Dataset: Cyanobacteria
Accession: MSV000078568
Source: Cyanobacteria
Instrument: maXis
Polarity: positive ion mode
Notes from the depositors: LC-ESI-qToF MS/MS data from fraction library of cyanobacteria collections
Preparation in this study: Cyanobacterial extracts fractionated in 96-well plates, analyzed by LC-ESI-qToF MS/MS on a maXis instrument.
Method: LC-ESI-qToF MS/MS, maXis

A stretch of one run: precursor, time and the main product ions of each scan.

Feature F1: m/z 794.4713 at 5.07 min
strong (>30%): 478.2332 480.2317
medium (5-30%): 313.1693 339.1940 479.2367 481.2341
weak (<5%): 158.9656 161.0575 177.0513 218.1305 302.0773 340.1976 344.2065 443.2494 463.2540 476.1320 499.3001 673.1589

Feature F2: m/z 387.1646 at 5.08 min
strong (>30%): 158.0437 292.1066 330.1130 385.2371
medium (5-30%): 207.1119 229.0373 244.0759 247.0482 287.0930 301.1133 308.9807 309.2018 313.1755 325.1712 335.1210 343.1816 356.2167 384.2258

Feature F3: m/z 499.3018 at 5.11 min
strong (>30%): 258.1120 387.1941
medium (5-30%): 112.0781 117.0723 123.0840 134.1009 149.1361 153.0622 204.1029 259.1198 260.1134 325.9430 326.1910 345.1372 350.8728 418.2268 419.1919 497.2643

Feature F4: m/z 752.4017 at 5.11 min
strong (>30%): 195.0623 281.0997 309.1326 367.1363 385.1494 395.1647 481.2048 557.2166 567.2437
medium (5-30%): 223.0960 299.1092 316.2276 387.1478 453.1752 471.1847 631.2955 643.2623 653.2759

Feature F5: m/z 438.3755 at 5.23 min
strong (>30%): 381.2038 408.2318 409.2380
medium (5-30%): 95.0859 170.1182 171.1249 193.1014 206.0888 206.9353 229.1312 234.2321 236.1670 290.0414 324.2515 354.2618 382.2096 388.6671 433.3121

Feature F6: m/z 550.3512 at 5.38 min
strong (>30%): 134.0982 421.2473 422.2497
medium (5-30%): 120.0802 135.1005 180.8845 206.1117 247.1170 260.1646 291.1718 353.2332 393.1456 423.2488 489.1767 507.1604 535.2947 538.6426 548.3588

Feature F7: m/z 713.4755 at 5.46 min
strong (>30%): 135.0843 151.0768 155.0703 206.1146 289.1712 293.1509 293.2089 316.1834 331.0210 384.1383 399.2155 405.0443 505.2890 530.6547 649.2563 671.2950 696.2460 698.1808

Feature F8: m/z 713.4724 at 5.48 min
strong (>30%): 167.9586 176.9001 201.0746 246.1580 264.9758 297.1820 337.1537 355.1201 372.0235 386.2045 416.2592 418.6541 436.9198 443.2529 567.8582 616.0778 695.8367 711.3308

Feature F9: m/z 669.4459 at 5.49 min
strong (>30%): 121.0239 127.0767 133.0635 179.9598 202.9442 210.1080 213.0838 216.1098 249.9850 260.0812 299.1269 305.1769 319.1559 397.2355 401.2381 600.1340 607.8614 639.3358

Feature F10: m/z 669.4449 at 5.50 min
strong (>30%): 64.0684 143.0889 164.1173 182.0910 226.9526 265.1636 293.2115 294.2217 317.2246 353.2136 397.2348 421.0107 427.2237 480.2303 505.2889 577.1859 602.4174 621.3690

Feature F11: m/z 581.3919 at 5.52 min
strong (>30%): 127.0403 135.0446 183.0612 222.0767 251.9009 277.1128 277.1492 321.1310 351.0318 357.1280 371.2227 467.2007 473.7617 501.0512 507.0336 511.2414 566.0084 579.3217

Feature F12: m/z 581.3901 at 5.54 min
strong (>30%): 112.0499 243.1211 266.0098 288.9240 315.1671 317.1322 329.0648 375.2388 431.0821 448.9012 474.3477 498.7608 517.9957 520.7167 536.7596 569.8272 578.2923 579.3425

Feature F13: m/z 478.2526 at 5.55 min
strong (>30%): 115.0739 131.0554 193.9956 201.1224 205.0558 208.9008 226.0838 241.1009 284.2178 293.2120 327.1580 375.1912 415.1267 450.4837 475.2695 475.2989 476.1915 476.2567

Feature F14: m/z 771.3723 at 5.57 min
strong (>30%): 281.1009 294.9941 295.1178 295.1586 299.1147 309.1297 323.1466 367.1406 381.1484 385.1470 386.1462 395.1603 467.1726 477.2440 485.2010 495.2224 581.2589 667.2898

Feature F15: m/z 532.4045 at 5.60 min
strong (>30%): 165.0876 200.1015 233.1878 403.2328 412.9689 515.3561 516.3613
medium (5-30%): 135.1167 247.0268 265.1735 303.2229 322.2449 343.0920 379.9144 433.1676 435.2961 461.1527 530.2196

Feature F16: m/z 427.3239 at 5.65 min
strong (>30%): 315.1811 316.1807
medium (5-30%): 104.9635 121.0638 124.0241 133.0870 163.1176 165.0955 209.1190 233.1810 235.1326 253.1496 271.1510 277.2178 316.2280 321.1142 361.2365 406.1550

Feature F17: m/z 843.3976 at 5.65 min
strong (>30%): 309.1324 367.1343 385.1427 395.1674 396.1729 405.2570 471.1848 481.2018 482.2029 567.2440 568.2444 643.2598 644.2639 653.2733 654.2784 729.2944 739.3177 740.3160

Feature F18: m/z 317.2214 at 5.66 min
strong (>30%): 105.0675 149.0656 155.0233 162.0234 175.1207 189.0853 196.2447 203.1456 217.0997 235.2049 267.1604 271.1009 278.2213 279.1215 283.9565 298.2396 307.9051 315.2258

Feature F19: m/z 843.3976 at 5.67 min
strong (>30%): 195.0625 281.0972 300.1104 309.1288 367.1374 385.1456 395.1684 406.2547 471.1818 481.2035 482.2036 539.2164 557.2222 567.2372 568.2465 643.2531 653.2825 729.2866

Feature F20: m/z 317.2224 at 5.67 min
strong (>30%): 127.9507 141.0206 161.1253 162.9682 169.0720 209.1398 215.1804 237.1284 260.0875 265.1344 275.1591 277.1334 279.2238 292.1228 301.2150 314.7166 315.1651 315.2008

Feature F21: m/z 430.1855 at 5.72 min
strong (>30%): 123.0463 124.0284 149.0412 173.0372 173.0960 201.0575 211.0290 215.0782 229.0371 291.1541 292.1059 328.0910 330.1190 335.1259 361.2378 373.1449 378.1458 395.2886

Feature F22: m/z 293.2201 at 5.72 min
strong (>30%): 135.1120 138.9674 149.0245 149.1359 160.1341 160.9889 169.1030 229.1885 231.0330 241.0361 245.1130 249.1863 252.1322 261.1540 275.2449 279.1545 291.1962 291.2308

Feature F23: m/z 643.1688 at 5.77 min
strong (>30%): 223.1409 239.1771 242.1253 261.1107 339.2499 361.2355 371.1631 640.2474 641.1363 641.3483
medium (5-30%): 126.9018 206.9013 231.2451 296.2395 343.1880 414.2157 533.0189 640.4096

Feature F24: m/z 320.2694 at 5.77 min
strong (>30%): 105.0717 113.0995 143.0891 147.1186 152.9490 162.9739 180.9838 212.1177 232.9672 241.2281 242.1191 266.1110 270.2335 283.2061 301.2223 305.2258 318.2178 318.2508

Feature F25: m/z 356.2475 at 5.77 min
strong (>30%): 320.2571
medium (5-30%): 95.0829 115.0613 168.0000 177.1280 228.1242 233.1951 253.1513 257.2010 264.2282 279.2015 286.1642 295.2197 296.1162 321.2599 324.1169 340.7335 354.3070

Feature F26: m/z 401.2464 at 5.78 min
strong (>30%): 74.0473 133.1072 149.1046 187.1529 201.1595 219.0990 235.0677 271.1527 286.1911 293.1581 301.2165 315.1606 315.2008 315.2291 316.9486 340.2120 342.2074 383.2747

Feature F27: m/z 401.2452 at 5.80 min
strong (>30%): 112.0500 125.0034 147.1210 152.1035 183.1183 199.0873 200.1473 225.1336 241.2001 259.2058 271.1561 276.2358 310.1791 343.0514 346.1990 349.1773 350.2393 399.3033

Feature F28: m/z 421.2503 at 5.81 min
strong (>30%): 419.2354 419.2790
medium (5-30%): 137.1344 143.0628 183.0591 200.0741 208.0821 231.2116 249.1519 295.0998 321.1927 337.1135 339.1701 356.2283 375.1622 406.3030 418.2620 419.3506

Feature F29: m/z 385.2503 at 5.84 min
strong (>30%): 121.0636 160.1318 165.0910 177.1123 231.0151 241.0766 256.9010 258.0889 265.1573 271.1515 281.1167 289.2527 315.0912 315.6885 316.2352 323.2017 352.2007 383.2112

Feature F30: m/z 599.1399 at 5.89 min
strong (>30%): 121.1050 149.0245 161.0573 193.0506 233.0734 279.2280 297.1375 305.1700 382.0586 553.9362 578.1332 579.1331
medium (5-30%): 236.0389 242.1863 243.1263 262.1457 515.3593 523.2728

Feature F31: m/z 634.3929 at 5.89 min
strong (>30%): 102.9184 168.1186 206.0578 218.1155 361.2403 421.2322 440.2498 449.2241 450.2289 477.2544 478.2464 521.2753 562.3035 563.3087 564.3215 597.0931 631.3253 632.2407

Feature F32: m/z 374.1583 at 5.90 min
strong (>30%): 326.0564 345.2020
medium (5-30%): 168.0004 175.9829 190.0099 199.0172 249.1897 255.2068 286.0328 293.2081 294.2186 317.0553 344.1840 347.0363 356.3045 371.1659 371.2218 372.2791

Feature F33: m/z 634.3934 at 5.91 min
strong (>30%): 236.1245 308.1501 336.1799 377.1995 378.2022 421.2278 422.2273 439.2447 449.2238 450.2242 477.2540 478.2604 521.2807 522.2897 562.3062 596.6099
medium (5-30%): 440.2393 563.3101

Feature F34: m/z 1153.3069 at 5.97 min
strong (>30%): 577.1348 578.1358
medium (5-30%): 579.1356
weak (<5%): 149.0244 595.1405

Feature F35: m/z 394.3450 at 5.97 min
strong (>30%): 135.0242 167.0340 179.0505 192.0075 207.0299 261.1573 273.0111 285.8038 308.0447 312.7040 317.0471 317.2073 320.2481 326.0541 347.0538 351.0776 376.0298 392.3131

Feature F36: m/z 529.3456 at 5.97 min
strong (>30%): 432.2681 433.2737
medium (5-30%): 173.1066 196.1164 265.2155 291.1305 348.2532 369.6933 370.1143 388.2791 393.3865 403.2161 459.1547 467.2322 470.1101 479.2366 526.3041 527.2491

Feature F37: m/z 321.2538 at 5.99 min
strong (>30%): 136.0783 162.9746 164.1164 167.0673 171.1171 175.1127 181.1094 197.1349 229.0981 235.1620 255.2098 256.0880 259.2216 302.2150 303.2289 319.0170 319.1658 319.2285

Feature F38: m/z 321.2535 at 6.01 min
strong (>30%): 141.0489 162.0461 179.1096 221.1529 231.9807 242.2840 258.0534 259.2408 263.2356 279.6901 281.1397 283.2022 301.2194 303.2294 305.2193 307.2347 309.1946 319.2227

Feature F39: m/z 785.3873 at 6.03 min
strong (>30%): 113.0633 150.0950 209.0764 309.1257 313.1286 323.1477 394.3362 395.1556 409.1786 467.1846 485.1942 488.3186 496.2264 497.3353 521.3392 595.2734 596.2894 771.1917

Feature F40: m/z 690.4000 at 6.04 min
strong (>30%): 210.1073 226.9526 320.2539 361.2362 390.1840 392.3175 394.3259 688.3864
medium (5-30%): 56.9476 119.8576 163.0178 164.1071 280.9997 307.1685 342.1682 353.1924 501.1462 683.2270

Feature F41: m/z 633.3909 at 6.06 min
strong (>30%): 150.1267 151.1134 173.1301 201.0717 221.9379 265.1408 297.1029 320.2572 358.9967 390.2193 401.3200 435.2240 436.1544 436.2395 473.2910 505.3156 545.3418 560.2720

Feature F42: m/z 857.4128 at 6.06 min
strong (>30%): 281.1003 281.1297 332.2241 367.1587 380.1546 381.1497 385.1634 419.1955 451.3080 467.1839 481.2081 485.1964 486.1917 505.2217 581.2551 657.2714 667.2856 758.3198

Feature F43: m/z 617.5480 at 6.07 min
strong (>30%): 320.2561
medium (5-30%): 149.0255 155.1520 211.1302 226.9495 279.0548 318.2461 321.2599 337.2176 349.2490 455.2015 502.8091 577.1324 578.1392 580.2592 596.6091
weak (<5%): 403.2958 549.3878

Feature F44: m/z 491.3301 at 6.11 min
strong (>30%): 248.1279 249.1272
medium (5-30%): 118.9792 128.0755 130.0856 206.0783 209.0968 266.1724 267.1443 279.1483 288.9234 304.0969 305.2049 310.1862 366.0725 416.0118 424.8910 449.2900

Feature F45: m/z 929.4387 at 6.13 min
strong (>30%): 195.0618 281.0981 367.1384 395.1697 453.1695 481.2046 482.2108 491.3124 539.2067 557.2175 558.2354 643.2538 644.2552 653.2769 729.3080 739.3077 825.3516
medium (5-30%): 471.1801

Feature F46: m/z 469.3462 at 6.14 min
strong (>30%): 244.1552
medium (5-30%): 97.0684 130.0870 131.0903 147.1233 159.0456 159.1284 184.1295 198.1830 199.0475 226.1450 226.1797 239.1799 245.1584 255.0604 340.2495 409.3027 437.2937

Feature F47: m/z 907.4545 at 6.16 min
strong (>30%): 155.0698 241.1079 327.1476 345.1544 431.1875 517.2266
medium (5-30%): 242.1075 259.1194 373.1891 459.2152 477.2294 491.3066 518.2247 545.2549 563.2576 603.2599 735.3368 903.5825

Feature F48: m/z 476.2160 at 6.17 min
strong (>30%): 473.1824 473.6911
medium (5-30%): 167.0467 185.0946 203.0574 211.0289 229.0389 247.0389 273.8434 278.0894 285.1915 292.1081 319.0736 336.1200 373.1484 473.3397 474.1841 474.6857

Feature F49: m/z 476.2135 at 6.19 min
strong (>30%): 473.1813 473.6913 474.1888
medium (5-30%): 155.0801 158.0382 162.0207 176.0540 229.0373 244.0726 292.1054 297.0627 298.0811 315.0700 331.1185 435.2790 456.1486 472.5420 474.3132

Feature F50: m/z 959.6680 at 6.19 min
strong (>30%): 491.3094 492.3109
medium (5-30%): 493.3105 494.3163
weak (<5%): 266.1721 300.1117 374.2103 393.2401 429.2866 441.9628 481.1768 490.7093 506.2732 507.2901 536.2295 598.3405 614.2853 748.3893

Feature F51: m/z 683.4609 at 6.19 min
strong (>30%): 149.0970 210.0717 215.1364 226.9529 245.1347 300.9017 305.1383 316.2256 327.2263 331.1791 343.1394 376.8983 455.1758 545.1371 548.8279 614.8823 621.0958 643.4072

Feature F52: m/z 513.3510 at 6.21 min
strong (>30%): 182.9648 369.1731 416.2782 473.1959
medium (5-30%): 133.1025 147.0798 167.0725 169.0849 183.0967 216.0687 280.1797 321.2318 336.2225 365.1388 371.1640 389.7164 417.2874 476.7061

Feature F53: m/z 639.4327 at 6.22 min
strong (>30%): 140.0087 191.0661 192.0714 249.1079 284.1509 302.1473 347.1894 361.2287 364.1089 520.2133 549.2107 587.6459 596.3566 596.9739 600.3873 623.1661 636.3917 637.3625

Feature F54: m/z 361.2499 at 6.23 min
strong (>30%): 133.0932 137.0574 142.0339 159.1208 169.0823 213.1592 215.1424 217.0967 235.1834 263.1582 271.1892 277.2129 278.1115 287.1038 299.1990 301.1436 301.2264 341.1904

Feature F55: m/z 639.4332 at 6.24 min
strong (>30%): 198.1533 274.1499 278.1281 294.0818 301.1452 314.2225 348.1602 355.1198 361.2300 362.2444 456.3359 477.2607 520.2745 521.2303 529.2436 565.2411 571.1965 637.3092

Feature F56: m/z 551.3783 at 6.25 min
strong (>30%): 166.0914 167.0777 196.0355 218.1741 248.1476 253.9366 261.1251 290.1567 297.0858 303.2296 329.1589 335.1140 361.0584 401.1925 508.2366 516.3125 549.2546 549.2948

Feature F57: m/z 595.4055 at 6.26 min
strong (>30%): 223.1252 295.1506 301.1416 318.2103 318.2529 320.2545 345.7171 422.1910 427.2108 475.2798 489.6869 514.2971 565.2473 576.1768 577.1360 577.1442 578.1357 579.1542

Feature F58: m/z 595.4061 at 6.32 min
strong (>30%): 227.1243 301.1379 313.2108 317.1151 317.2060 319.2223 320.2559 509.2876 577.1346 578.1231
medium (5-30%): 213.8832 251.1787 259.1223 315.1954 385.1150 390.1682 524.2741 593.2937

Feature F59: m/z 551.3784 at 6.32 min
strong (>30%): 140.0745 186.0842 203.0688 235.1406 241.0176 248.0817 270.3224 287.1509 324.1952 333.9855 343.1875 426.2328 465.1889 492.2094 525.2440 540.8525 548.8141 549.2220

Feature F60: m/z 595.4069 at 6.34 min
strong (>30%): 301.1422 317.1136 317.2163 319.2226 320.2573 321.2032 347.1611 509.2765
medium (5-30%): 139.1435 171.0645 201.0802 232.1172 318.2179 320.1419 400.8061 409.6512 457.2335 510.2777

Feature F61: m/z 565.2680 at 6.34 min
strong (>30%): 223.1284 281.1031 301.1429 301.2231 387.7155 407.2300 463.2191 463.2574 477.1869 493.2152 521.2162 522.2271 537.2452 541.2426 547.2349 548.2361 550.2230 551.2226

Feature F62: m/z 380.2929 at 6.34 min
strong (>30%): 301.1418 302.1444
medium (5-30%): 214.1809
weak (<5%): 111.0055 129.0720 136.8315 161.1405 162.0791 243.1635 277.2097 294.9493 303.1422 340.9645 341.2034 346.2025 353.2922 357.1103 378.2094

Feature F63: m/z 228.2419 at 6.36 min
strong (>30%): 96.1139 124.0749 141.1245 145.9332 147.0411 148.1048 149.0630 151.1402 158.9426 168.0950 173.0671 177.1064 186.1070 186.9539 193.1594 195.1059 198.1223 211.1474

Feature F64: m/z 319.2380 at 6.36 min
strong (>30%): 94.9740 123.1147 124.0084 135.1189 162.9745 162.9923 170.0981 170.9921 188.1612 217.9653 223.1520 229.0257 245.1534 275.1983 275.3339 285.2226 303.2397 317.2097

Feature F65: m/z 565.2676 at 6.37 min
strong (>30%): 449.2376 493.2638 494.2556 521.2144 521.2623 522.2246 522.2507 536.2363 547.2336 548.2216 550.2247 551.2191
medium (5-30%): 292.2314 372.4530 437.2105 457.7992 465.2349 537.2461

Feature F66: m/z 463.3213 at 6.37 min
strong (>30%): 127.0339 145.1002 147.0580 156.0754 171.1352 189.1288 222.1484 240.1069 290.1667 292.2280 330.1921 377.3272 390.1602 401.1125 420.1737 420.2634 422.6575 447.2036

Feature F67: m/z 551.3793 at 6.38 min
strong (>30%): 111.0432 171.0664 186.0838 199.0950 200.1033 425.2185 465.2513 549.2151
medium (5-30%): 142.0576 156.0830 185.0948 258.0504 264.9951 276.1537 303.1347 342.3734 519.2333 548.8704

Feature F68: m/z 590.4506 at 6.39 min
strong (>30%): 149.0947 157.1564 177.1162 189.0797 291.2274 298.2910 301.1427 302.1564 314.2234 319.2224 339.2433 401.2524 462.7265 508.3085 548.7398 573.4008 574.4136 587.3578

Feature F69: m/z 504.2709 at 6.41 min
strong (>30%): 123.1149 155.0679 156.0583 156.0807 171.0628 192.1006 217.0647 235.2203 241.1353 243.1221 271.1600 411.2239 440.3419 442.2818 475.5629 485.3492 497.3006 502.3146

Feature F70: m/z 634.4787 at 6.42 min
strong (>30%): 134.0894 145.1004 165.0851 194.1263 195.0999 215.0843 289.1884 291.2370 335.1928 341.2037 347.2849 364.2903 470.3047 497.3583 548.1298 617.4178 629.8414 632.4249

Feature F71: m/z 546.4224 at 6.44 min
strong (>30%): 119.0875 177.1163 199.0956 213.0922 221.1351 222.9083 247.2058 279.0347 291.2337 328.1522 375.1771 403.2333 404.2325 428.7137 487.3427 529.3691 530.3831 544.6400

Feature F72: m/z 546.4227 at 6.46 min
strong (>30%): 165.0892 529.3708
medium (5-30%): 105.0653 122.0614 133.0850 147.0845 195.0947 197.0424 242.9924 247.2037 356.1552 403.2338 404.2526 447.2244 491.2381 512.2681 521.2156 530.3779

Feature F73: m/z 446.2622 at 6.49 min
strong (>30%): 182.1230 187.1470 294.1088 299.1183 306.1263 307.7265 314.1834 335.2084 342.1300 357.1061 375.2502 395.2487 426.3270 443.2708 444.1835 444.3445 444.6871 444.7240

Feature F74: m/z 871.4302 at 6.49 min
strong (>30%): 281.1001 309.1280 323.1422 381.1534 409.1873 446.2408 448.2365 481.2098 485.2001 495.2233 499.2214 571.2299 581.2622 585.2441 595.2749 682.2938 767.3474
medium (5-30%): 155.0701
